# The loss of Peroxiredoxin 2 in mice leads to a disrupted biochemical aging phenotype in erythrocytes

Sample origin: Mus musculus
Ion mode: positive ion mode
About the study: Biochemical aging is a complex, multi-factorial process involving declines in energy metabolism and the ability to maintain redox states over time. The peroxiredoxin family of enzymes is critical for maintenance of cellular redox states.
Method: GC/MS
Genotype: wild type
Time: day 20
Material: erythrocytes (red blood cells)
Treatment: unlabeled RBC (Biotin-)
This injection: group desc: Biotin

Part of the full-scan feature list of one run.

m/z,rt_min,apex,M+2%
244.4,10.99,6.1e4,-
201.1,10.99,1.8e5,-
59.1,10.99,1.6e5,-
215.0,10.99,1.6e5,-
143.2,10.99,1.4e5,-
101.0,10.99,1.2e5,-
71.1,10.99,1.2e5,-
130.1,10.99,9.9e4,-
77.0,10.99,9.4e4,-
292.3,10.99,8.9e4,-
58.1,10.99,6.8e4,-
208.2,11.00,1.7e5,-
299.2,11.00,7.3e4,-
191.1,11.04,2.0e5,-
205.2,11.04,1.6e5,-
190.4,11.04,1.1e5,-
146.3,11.04,1.1e5,-
96.1,11.04,8.3e4,-
333.3,11.04,8.1e4,-
188.8,11.04,7.1e4,-
332.4,11.04,6.7e4,-
220.8,11.04,6.0e4,-
221.2,11.05,9.7e4,-
189.3,11.05,9.6e4,-
74.1,11.05,8.5e4,-
128.9,11.05,7.1e4,-
132.9,11.05,7.8e4,-
146.7,11.06,2.3e5,-
209.2,11.08,8.0e4,-
281.1,11.08,1.3e5,-
148.2,11.08,8.5e4,-
117.0,11.08,6.3e4,-
221.2,11.09,7.1e4,-
190.6,11.10,8.6e4,-
149.2,11.11,6.3e4,-
217.2,11.12,7.4e4,-
206.1,11.14,7.4e4,-
177.2,11.14,7.0e4,-
72.2,11.16,6.8e4,-
96.2,11.18,8.2e4,-
74.1,11.19,6.5e4,-
74.5,11.21,1.1e5,-
148.1,11.22,8.7e4,-
299.0,11.23,6.9e4,-
192.8,11.23,6.7e4,-
320.1,11.25,1.6e5,8
191.1,11.25,8.9e4,-
72.4,11.25,7.3e4,-
319.3,11.26,1.0e5,-
148.1,11.26,9.4e4,-
189.2,11.26,6.4e4,-
221.3,11.26,7.5e4,-
69.0,11.27,8.0e4,-
209.2,11.28,1.1e5,-
281.2,11.29,1.1e5,-
206.6,11.30,1.5e5,-
131.0,11.31,6.5e4,-
96.0,11.31,8.4e4,-
133.3,11.31,6.1e4,-
205.7,11.32,6.9e4,-
191.3,11.33,6.6e4,-
77.2,11.33,5.9e4,-
115.4,11.35,1.6e5,-
95.3,11.35,1.1e5,-
99.2,11.35,7.6e4,-
328.3,11.35,6.2e4,-
268.0,11.35,6.1e4,-
116.1,11.36,3.0e5,-
57.1,11.36,2.7e5,-
312.6,11.36,2.1e5,-
71.2,11.36,1.7e5,-
269.4,11.36,1.6e5,-
56.1,11.36,1.4e5,-
61.1,11.36,1.2e5,-
83.2,11.36,1.0e5,-
299.1,11.36,9.8e4,-
75.9,11.36,9.4e4,-
311.2,11.36,8.9e4,-
67.2,11.36,8.3e4,-
94.8,11.36,8.2e4,-
127.3,11.36,7.8e4,-
284.9,11.36,6.9e4,-
81.0,11.36,6.9e4,-
185.1,11.36,6.5e4,-
286.0,11.36,6.3e4,-
69.1,11.36,2.8e5,-
146.2,11.36,1.8e5,-
201.3,11.36,1.2e5,-
97.1,11.36,1.1e5,-
98.2,11.36,9.3e4,-
143.0,11.36,9.0e4,-
311.9,11.36,8.0e4,-
96.3,11.36,7.7e4,-
59.1,11.36,7.4e4,-
54.3,11.36,6.9e4,-
68.1,11.36,6.7e4,-
187.2,11.36,6.4e4,-
84.1,11.36,6.3e4,-
191.3,11.37,9.8e4,-
189.3,11.37,7.2e4,-
